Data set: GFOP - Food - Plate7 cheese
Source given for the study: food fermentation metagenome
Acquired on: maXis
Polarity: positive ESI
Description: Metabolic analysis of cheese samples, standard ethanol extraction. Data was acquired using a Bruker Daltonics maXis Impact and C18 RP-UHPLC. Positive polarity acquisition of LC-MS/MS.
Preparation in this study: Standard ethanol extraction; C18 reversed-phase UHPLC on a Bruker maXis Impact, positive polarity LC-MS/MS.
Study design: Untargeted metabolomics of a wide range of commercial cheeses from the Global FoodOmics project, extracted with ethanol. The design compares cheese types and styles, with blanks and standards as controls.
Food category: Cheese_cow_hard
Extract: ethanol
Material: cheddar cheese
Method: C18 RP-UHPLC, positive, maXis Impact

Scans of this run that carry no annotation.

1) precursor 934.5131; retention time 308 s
**strong [30 to 70%]** 227.1025 / 245.1167 / 326.1709 / 342.1803 / 455.2650 / 584.3248 / 638.3515 / 653.3622
**very strong [over 70%]** 344.1813 / 583.3228

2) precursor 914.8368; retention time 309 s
**strong [30 to 70%]** 227.1024 / 326.1709 / 340.1614 / 453.2461 / 455.2644 / 584.3263 / 638.3505
**very strong [over 70%]** 475.2221 / 583.3234 / 653.3618

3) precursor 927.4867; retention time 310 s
**strong [30 to 70%]** 226.1184 / 227.1031 / 425.2497 / 653.3623 / 860.4465 / 861.1126
**very strong [over 70%]** 340.1607 / 453.2447 / 475.2215 / 860.7786

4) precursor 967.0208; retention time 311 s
**medium [10 to 30%]** 235.1439 / 249.1253 / 342.1812
**strong [30 to 70%]** 227.1020 / 326.1706 / 455.2645 / 584.3267 / 638.3502
**very strong [over 70%]** 475.2217 / 583.3221

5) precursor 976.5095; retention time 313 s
**medium [10 to 30%]** 453.2482 / 709.6995 / 756.9020
**strong [30 to 70%]** 136.0757 / 245.1279 / 263.1378 / 340.1599 / 475.2210
**very strong [over 70%]** 217.1331 / 235.1440

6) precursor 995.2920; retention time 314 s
**medium [10 to 30%]** 213.1596 / 455.2665 / 944.5082
**strong [30 to 70%]** 227.1028 / 296.1956 / 326.1714 / 584.3271 / 638.3509
**very strong [over 70%]** 475.2228 / 583.3238

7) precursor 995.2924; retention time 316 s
**medium [10 to 30%]** 296.1962
**strong [30 to 70%]** 213.1595 / 227.1020 / 249.1263 / 326.1691 / 455.2635 / 584.3255 / 638.3495
**very strong [over 70%]** 475.2216 / 583.3259

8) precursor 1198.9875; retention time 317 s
**weak [up to 10%]** 340.1617
**medium [10 to 30%]** 246.1156 / 455.2632 / 584.3252 / 638.3526 / 828.4340 / 1032.6073
**strong [30 to 70%]** 583.3241 / 827.4312
**very strong [over 70%]** 245.1129

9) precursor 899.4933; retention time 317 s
**medium [10 to 30%]** 86.0973 / 136.0751 / 231.1691 / 340.1606
**strong [30 to 70%]** 169.1326 / 185.1647 / 197.1281 / 213.1602 / 583.3217
**very strong [over 70%]** 245.1140

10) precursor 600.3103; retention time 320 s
**medium [10 to 30%]** 166.0852 / 199.1077 / 217.1323 / 227.1011 / 245.1274 / 247.1434 / 313.1558 / 326.1713
**strong [30 to 70%]** 219.1491
**very strong [over 70%]** 120.0803

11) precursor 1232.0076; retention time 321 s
**medium [10 to 30%]** 227.1025 / 245.1153 / 345.1845 / 584.3275 / 638.3513 / 927.5021 / 1032.6085
**strong [30 to 70%]** 583.3239 / 926.4988
**very strong [over 70%]** 344.1815

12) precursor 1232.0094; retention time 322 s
**medium [10 to 30%]** 227.1030 / 345.1846 / 455.2657 / 584.3286 / 638.3523 / 927.5013 / 1032.6128
**strong [30 to 70%]** 583.3234 / 926.4995
**very strong [over 70%]** 344.1816

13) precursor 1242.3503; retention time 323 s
**medium [10 to 30%]** 326.1719 / 476.2209 / 584.3276 / 1032.6064 / 1057.5421
**strong [30 to 70%]** 227.1016 / 344.1818 / 583.3224 / 638.3493
**very strong [over 70%]** 475.2224

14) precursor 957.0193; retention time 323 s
**medium [10 to 30%]** 226.1182 / 453.2460
**strong [30 to 70%]** 326.1711 / 340.1602 / 584.3251 / 638.3488 / 933.5384
**very strong [over 70%]** 227.1027 / 475.2212 / 583.3225

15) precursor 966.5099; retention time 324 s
**strong [30 to 70%]** 217.1334 / 226.1184 / 235.1435 / 263.1382 / 326.1701 / 453.2436
**very strong [over 70%]** 227.1024 / 340.1609 / 475.2213 / 583.3229

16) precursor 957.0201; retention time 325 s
**strong [30 to 70%]** 249.1261 / 326.1714 / 340.1613 / 453.2461 / 455.2657 / 584.3261 / 638.3530
**very strong [over 70%]** 227.1020 / 475.2227 / 583.3238

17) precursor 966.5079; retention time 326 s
**strong [30 to 70%]** 217.1337 / 226.1188 / 235.1431 / 245.1292 / 326.1711 / 453.2451
**very strong [over 70%]** 227.1024 / 340.1613 / 475.2226 / 583.3233

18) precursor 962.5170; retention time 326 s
**strong [30 to 70%]** 217.1320 / 226.1185 / 227.1040 / 263.1393 / 326.1700 / 453.2471 / 638.3524
**very strong [over 70%]** 340.1615 / 475.2218 / 583.3232

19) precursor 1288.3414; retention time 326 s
**medium [10 to 30%]** 360.1912 / 476.2240 / 638.3511 / 1057.5431 / 1058.5386 / 1288.3331
**strong [30 to 70%]** 227.1028 / 326.1710 / 583.3248
**very strong [over 70%]** 475.2223

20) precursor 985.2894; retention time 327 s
**medium [10 to 30%]** 476.2261 / 584.3271
**strong [30 to 70%]** 227.1033 / 326.1694 / 340.1603 / 453.2451 / 455.2648 / 638.3523
**very strong [over 70%]** 475.2217 / 583.3233

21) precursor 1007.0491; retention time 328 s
**strong [30 to 70%]** 201.1224 / 227.1028 / 300.1921 / 326.1714 / 340.1612 / 453.2442 / 584.3272 / 638.3499
**very strong [over 70%]** 475.2219 / 583.3237

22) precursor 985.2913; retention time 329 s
**medium [10 to 30%]** 249.1266 / 455.2671 / 584.3262 / 638.3527
**strong [30 to 70%]** 227.1020 / 326.1718 / 340.1607 / 453.2461
**very strong [over 70%]** 475.2206 / 583.3239

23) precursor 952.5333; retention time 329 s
**medium [10 to 30%]** 809.4191
**strong [30 to 70%]** 326.1707 / 340.1613 / 342.1815 / 453.2456 / 455.2662 / 638.3495
**very strong [over 70%]** 227.1023 / 457.2655 / 583.3225

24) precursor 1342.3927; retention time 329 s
**medium [10 to 30%]** 227.1019 / 326.1712 / 476.2260 / 584.3266 / 638.3515 / 1032.6082 / 1058.5410
**strong [30 to 70%]** 583.3234 / 1057.5408
**very strong [over 70%]** 475.2226

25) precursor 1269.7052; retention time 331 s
**medium [10 to 30%]** 458.2702 / 584.3294 / 638.3525 / 1032.6101 / 1039.5835 / 1040.5868
**strong [30 to 70%]** 227.1013 / 326.1719 / 583.3246
**very strong [over 70%]** 457.2662

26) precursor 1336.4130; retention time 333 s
**medium [10 to 30%]** 227.1028 / 458.2704 / 584.3264 / 638.3508 / 1032.6067 / 1040.5823
**strong [30 to 70%]** 326.1692 / 583.3221 / 1039.5813
**very strong [over 70%]** 457.2667

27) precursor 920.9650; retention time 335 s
**weak [up to 10%]** 136.0748 / 169.1343 / 217.1355 / 392.1916 / 485.2397 / 560.2686
**medium [10 to 30%]** 120.0788 / 246.1180 / 489.2319
**very strong [over 70%]** 245.1130

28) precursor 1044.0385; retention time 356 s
**medium [10 to 30%]** 199.1063 / 245.1287 / 492.2516 / 570.2924 / 736.3711
**strong [30 to 70%]** 326.1704 / 471.2248 / 735.3730
**very strong [over 70%]** 227.1021 / 491.2501

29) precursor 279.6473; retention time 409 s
**medium [10 to 30%]** 124.9987 / 131.0003 / 139.0317 / 149.0122 / 172.9507 / 198.9636 / 216.9775 / 228.9810
**strong [30 to 70%]** 104.1073
**very strong [over 70%]** 184.0720

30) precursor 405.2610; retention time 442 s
**weak [up to 10%]** 293.1292
**medium [10 to 30%]** 283.2611 / 284.2736
**very strong [over 70%]** 405.2623

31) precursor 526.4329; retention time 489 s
**strong [30 to 70%]** 89.0611
**very strong [over 70%]** 133.0870 / 177.1125 / 327.2041

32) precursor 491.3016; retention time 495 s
**weak [up to 10%]** 488.3711
**very strong [over 70%]** 491.3010

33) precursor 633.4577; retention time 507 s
**weak [up to 10%]** 135.0029
**very strong [over 70%]** 633.4567

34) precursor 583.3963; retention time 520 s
**weak [up to 10%]** 583.6298
**very strong [over 70%]** 583.3937 / 583.8939

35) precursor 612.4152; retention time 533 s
**weak [up to 10%]** 612.2774
**strong [30 to 70%]** 612.9149
**very strong [over 70%]** 612.4141

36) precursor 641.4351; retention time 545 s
**weak [up to 10%]** 175.1315 / 283.2653 / 639.4001
**very strong [over 70%]** 641.4363

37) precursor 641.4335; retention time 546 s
**weak [up to 10%]** 640.4109
**very strong [over 70%]** 641.4368

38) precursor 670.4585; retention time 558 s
**weak [up to 10%]** 622.0430 / 667.4058 / 668.4033
**very strong [over 70%]** 670.4568

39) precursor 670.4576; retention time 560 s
**weak [up to 10%]** 667.4092
**very strong [over 70%]** 670.4564

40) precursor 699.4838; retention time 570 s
**very strong [over 70%]** 699.4795 / 699.9807

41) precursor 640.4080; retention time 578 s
**weak [up to 10%]** 87.0443 / 617.3909 / 617.9133 / 618.4176
**very strong [over 70%]** 640.4099

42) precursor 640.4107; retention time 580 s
**weak [up to 10%]** 617.4144 / 617.9196
**very strong [over 70%]** 640.4100

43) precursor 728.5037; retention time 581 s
**very strong [over 70%]** 728.5029 / 729.0027

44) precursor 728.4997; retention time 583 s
**weak [up to 10%]** 117.0912 / 175.1354 / 621.4228
**very strong [over 70%]** 728.4989

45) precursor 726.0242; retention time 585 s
**very strong [over 70%]** 215.1451 / 447.2938 / 505.3434

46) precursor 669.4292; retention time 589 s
**weak [up to 10%]** 622.0289 / 646.4259 / 646.9308 / 649.4231 / 667.4006
**very strong [over 70%]** 669.4324

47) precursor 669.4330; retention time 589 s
**weak [up to 10%]** 646.4324 / 646.9285 / 667.4124
**very strong [over 70%]** 669.4311

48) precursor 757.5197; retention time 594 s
**weak [up to 10%]** 117.0927 / 175.1322 / 184.0743 / 186.1272 / 447.2969 / 505.3383 / 563.3836 / 755.4596
**very strong [over 70%]** 757.5224

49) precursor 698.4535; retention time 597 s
**weak [up to 10%]** 475.2914 / 675.4498 / 675.9499
**very strong [over 70%]** 698.4525

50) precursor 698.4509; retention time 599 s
**weak [up to 10%]** 87.0459 / 203.1340 / 675.4505 / 675.9484 / 676.4514
**very strong [over 70%]** 698.4523

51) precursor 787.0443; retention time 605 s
**weak [up to 10%]** 117.0892 / 184.0767 / 785.5226
**very strong [over 70%]** 787.0433

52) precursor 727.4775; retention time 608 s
**weak [up to 10%]** 87.0420 / 704.4723 / 704.9717 / 705.4745
**very strong [over 70%]** 727.4711

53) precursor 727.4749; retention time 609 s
**weak [up to 10%]** 533.3263 / 704.4708 / 704.9721 / 725.4949
**very strong [over 70%]** 727.4731

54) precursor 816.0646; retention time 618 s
**weak [up to 10%]** 117.0931 / 175.1346 / 184.0726 / 186.1217 / 244.1671 / 389.2522 / 505.3267 / 563.3867 / 814.5474
**very strong [over 70%]** 816.0649

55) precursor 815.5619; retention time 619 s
**weak [up to 10%]** 157.1008 / 175.1334 / 337.1045 / 389.2509 / 447.2923 / 505.3313 / 563.3869 / 621.4139 / 679.4561
**very strong [over 70%]** 815.5624

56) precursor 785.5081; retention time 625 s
**weak [up to 10%]** 87.0439 / 184.0752 / 200.1229 / 359.2091 / 417.2427 / 475.2877 / 762.5165 / 783.5196
**very strong [over 70%]** 785.5153

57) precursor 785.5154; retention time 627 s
**weak [up to 10%]** 87.0441 / 184.0756 / 417.2500 / 475.2839 / 533.3287 / 649.4286 / 762.5074 / 763.0155 / 763.5178
**very strong [over 70%]** 785.5148

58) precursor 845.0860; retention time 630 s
**weak [up to 10%]** 117.0904 / 175.1326 / 186.1254 / 389.2510 / 447.2939 / 563.3779 / 679.4593 / 737.5104 / 843.5717
**very strong [over 70%]** 845.0830

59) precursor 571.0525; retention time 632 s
**weak [up to 10%]** 570.0453 / 570.6482
**strong [30 to 70%]** 571.3858
**very strong [over 70%]** 570.7194 / 571.0544

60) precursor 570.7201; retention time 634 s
**weak [up to 10%]** 99.0819
**very strong [over 70%]** 570.7192

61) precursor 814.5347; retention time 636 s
**weak [up to 10%]** 87.0459 / 157.1239 / 417.2490 / 475.2815 / 591.3736 / 791.5510 / 792.0281 / 792.5306 / 793.0435
**very strong [over 70%]** 814.5364

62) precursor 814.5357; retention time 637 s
**weak [up to 10%]** 157.1253 / 200.1199 / 417.2489 / 475.2882 / 591.3690 / 649.4107 / 707.4587 / 791.5359 / 792.0276
**very strong [over 70%]** 814.5365

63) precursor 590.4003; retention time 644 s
**weak [up to 10%]** 136.0499 / 310.3145 / 587.5031 / 587.5497 / 588.5569
**very strong [over 70%]** 590.4014

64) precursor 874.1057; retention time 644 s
**weak [up to 10%]** 117.0910 / 186.1235 / 215.1452 / 447.2925 / 505.3365 / 621.4232 / 679.4637 / 737.4965 / 872.5971
**very strong [over 70%]** 874.1062

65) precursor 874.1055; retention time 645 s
**weak [up to 10%]** 117.0925 / 186.1245 / 233.1738 / 389.2517 / 505.3275 / 621.4246 / 679.4649 / 737.5056 / 872.5970
**very strong [over 70%]** 874.1068

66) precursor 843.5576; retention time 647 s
**weak [up to 10%]** 87.0442 / 200.1207 / 475.2880 / 533.3395 / 591.3729 / 649.4155 / 765.4968 / 820.5440 / 841.5827
**very strong [over 70%]** 843.5568

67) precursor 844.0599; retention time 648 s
**weak [up to 10%]** 87.0462 / 417.2498 / 475.2914 / 533.3370 / 591.3707 / 649.4164 / 707.4520 / 820.5587 / 821.0496
**very strong [over 70%]** 844.0580

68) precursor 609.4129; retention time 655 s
**weak [up to 10%]** 409.2702 / 607.5316
**very strong [over 70%]** 609.4139

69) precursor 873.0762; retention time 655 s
**weak [up to 10%]** 200.1178 / 475.2863 / 533.3282 / 591.3702 / 649.4152 / 707.4666 / 849.5656 / 850.0778 / 870.5940
**very strong [over 70%]** 873.0801

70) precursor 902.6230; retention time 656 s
**weak [up to 10%]** 117.0914 / 157.1243 / 215.1552 / 389.2482 / 447.2934 / 547.3935 / 563.3810 / 737.5001 / 873.0804
**very strong [over 70%]** 902.6262

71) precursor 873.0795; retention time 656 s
**weak [up to 10%]** 87.0458 / 417.2459 / 475.2915 / 533.3322 / 591.3780 / 649.4153 / 765.5002 / 850.0728 / 870.5977
**very strong [over 70%]** 873.0795

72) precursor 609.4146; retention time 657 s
**weak [up to 10%]** 280.2657 / 308.3038 / 327.3368 / 389.2569 / 409.2686 / 447.2832 / 563.3817 / 607.5222
**very strong [over 70%]** 609.4130

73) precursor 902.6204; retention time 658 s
**weak [up to 10%]** 186.1246 / 447.2986 / 505.3313 / 563.3760 / 621.4183 / 679.4636 / 737.5064 / 795.5521 / 872.5853
**very strong [over 70%]** 902.6255

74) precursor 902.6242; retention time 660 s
**weak [up to 10%]** 157.1043 / 389.2522 / 447.2900 / 563.3734 / 621.4224 / 622.4171 / 679.4601 / 680.4662 / 737.5095
**very strong [over 70%]** 902.6257

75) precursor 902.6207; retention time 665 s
**weak [up to 10%]** 87.0442 / 99.0793 / 200.1210 / 417.2484 / 475.2937 / 505.3262 / 533.3284 / 649.4150 / 765.4935
**very strong [over 70%]** 902.6116

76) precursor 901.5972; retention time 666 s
**weak [up to 10%]** 417.2484 / 475.2860 / 591.3737 / 649.4109 / 707.4518 / 765.4810 / 878.6075 / 899.1323 / 899.6193
**very strong [over 70%]** 901.5994

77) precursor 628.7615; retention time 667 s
**weak [up to 10%]** 625.3216 / 625.3848 / 626.3117
**very strong [over 70%]** 628.7606

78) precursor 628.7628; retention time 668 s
**weak [up to 10%]** 380.2461 / 447.2976 / 457.1960 / 513.2589 / 514.2673 / 625.3810 / 626.3053
**very strong [over 70%]** 628.7603

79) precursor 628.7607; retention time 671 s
**weak [up to 10%]** 389.2411 / 409.2694 / 447.2955 / 467.3098 / 467.8081 / 505.3395 / 563.3736 / 625.2946 / 625.3904
**very strong [over 70%]** 628.7610

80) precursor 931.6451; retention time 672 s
**weak [up to 10%]** 175.1328 / 389.2504 / 447.2968 / 563.3840 / 621.4087 / 622.4243 / 679.4780 / 737.5082 / 853.5976
**very strong [over 70%]** 931.6442

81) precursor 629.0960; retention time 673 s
**weak [up to 10%]** 190.9052 / 331.2135 / 389.2550 / 409.2690 / 438.2880 / 447.2945 / 505.3309 / 563.3754 / 621.4269
**very strong [over 70%]** 629.0953

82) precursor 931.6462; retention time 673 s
**weak [up to 10%]** 186.1251 / 233.1853 / 389.2579 / 447.3051 / 505.3370 / 563.3789 / 679.4622 / 737.5023 / 795.5419
**very strong [over 70%]** 931.6456

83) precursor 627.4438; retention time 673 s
**medium [10 to 30%]** 117.0889 / 447.2944 / 505.3390 / 564.3814 / 625.3077 / 625.3818
**strong [30 to 70%]** 389.2499 / 409.2644 / 624.3787
**very strong [over 70%]** 624.0345

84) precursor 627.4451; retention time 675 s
**medium [10 to 30%]** 322.2064 / 389.2580 / 447.2950 / 467.3153 / 621.4188 / 625.0267 / 625.3058 / 625.3822
**strong [30 to 70%]** 624.3835
**very strong [over 70%]** 624.0353

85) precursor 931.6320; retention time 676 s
**weak [up to 10%]** 87.0444 / 99.0801 / 417.2465 / 533.3287 / 591.3757 / 649.4127 / 707.4613 / 928.1357 / 929.1519
**very strong [over 70%]** 931.6375

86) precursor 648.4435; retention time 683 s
**weak [up to 10%]** 438.2924 / 447.3004 / 487.3273 / 496.3356 / 628.7446
**very strong [over 70%]** 648.4421

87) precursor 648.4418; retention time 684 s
**weak [up to 10%]** 331.2112 / 380.2416 / 389.2566 / 409.2701 / 438.2915 / 438.7992 / 447.2964 / 496.3227 / 505.3372
**very strong [over 70%]** 648.4444

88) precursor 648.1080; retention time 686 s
**weak [up to 10%]** 157.1042 / 380.2503 / 438.2881 / 447.2996 / 467.3119 / 505.3057 / 505.3394 / 621.4249 / 632.4294
**very strong [over 70%]** 648.1069

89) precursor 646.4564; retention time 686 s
**very strong [over 70%]** 409.2717 / 447.2973 / 467.3071 / 505.3319 / 506.3415 / 563.3702 / 575.4365 / 621.4223 / 632.0912 / 632.4188

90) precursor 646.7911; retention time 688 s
**strong [30 to 70%]** 351.2258 / 380.2445 / 389.2506 / 408.2567 / 409.2682 / 467.3126 / 496.8318
**very strong [over 70%]** 447.2981 / 632.0892 / 632.4188

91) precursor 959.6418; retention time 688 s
**weak [up to 10%]** 533.3320 / 591.3690 / 649.4236 / 679.4604 / 707.4540 / 765.5017 / 823.5552 / 881.5639 / 957.1658
**very strong [over 70%]** 959.6418

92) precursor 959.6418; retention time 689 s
**weak [up to 10%]** 87.0443 / 157.1216 / 475.2885 / 533.3316 / 649.4130 / 765.4872 / 881.5859 / 957.1771 / 957.6506
**very strong [over 70%]** 959.6409

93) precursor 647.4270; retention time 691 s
**weak [up to 10%]** 409.7685 / 438.2923 / 447.2924 / 505.3353 / 563.3843 / 621.4296 / 632.0934 / 632.4224 / 645.6769
**very strong [over 70%]** 647.4261

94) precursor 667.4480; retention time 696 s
**weak [up to 10%]** 648.1078 / 648.4393 / 648.7803 / 651.7478
**very strong [over 70%]** 667.4520

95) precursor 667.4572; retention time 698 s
**weak [up to 10%]** 452.2837 / 467.3057 / 467.8204 / 651.7637 / 652.1058
**very strong [over 70%]** 667.4510

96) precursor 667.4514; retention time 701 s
**weak [up to 10%]** 418.2506 / 438.2891 / 447.2906 / 496.3308 / 496.8383 / 533.3268 / 651.4337 / 651.7730 / 652.1021
**very strong [over 70%]** 667.4529

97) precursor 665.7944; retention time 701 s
**strong [30 to 70%]** 117.0910 / 380.2506 / 389.2569 / 438.2843 / 475.2886 / 621.4227 / 649.4177 / 651.7678 / 652.1082
**very strong [over 70%]** 651.4396

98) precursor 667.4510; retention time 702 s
**weak [up to 10%]** 389.2511 / 409.2621 / 467.3052 / 475.2867 / 621.4181 / 651.4285 / 651.7704 / 652.1013 / 652.4405
**very strong [over 70%]** 667.4516

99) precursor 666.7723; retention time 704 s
**weak [up to 10%]** 135.0022 / 186.1259 / 438.2867 / 447.2878 / 467.3148 / 505.3315 / 651.4285 / 651.7799 / 652.1132
**very strong [over 70%]** 666.7708

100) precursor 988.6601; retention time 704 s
**weak [up to 10%]** 765.4968 / 986.1902
**very strong [over 70%]** 988.6617
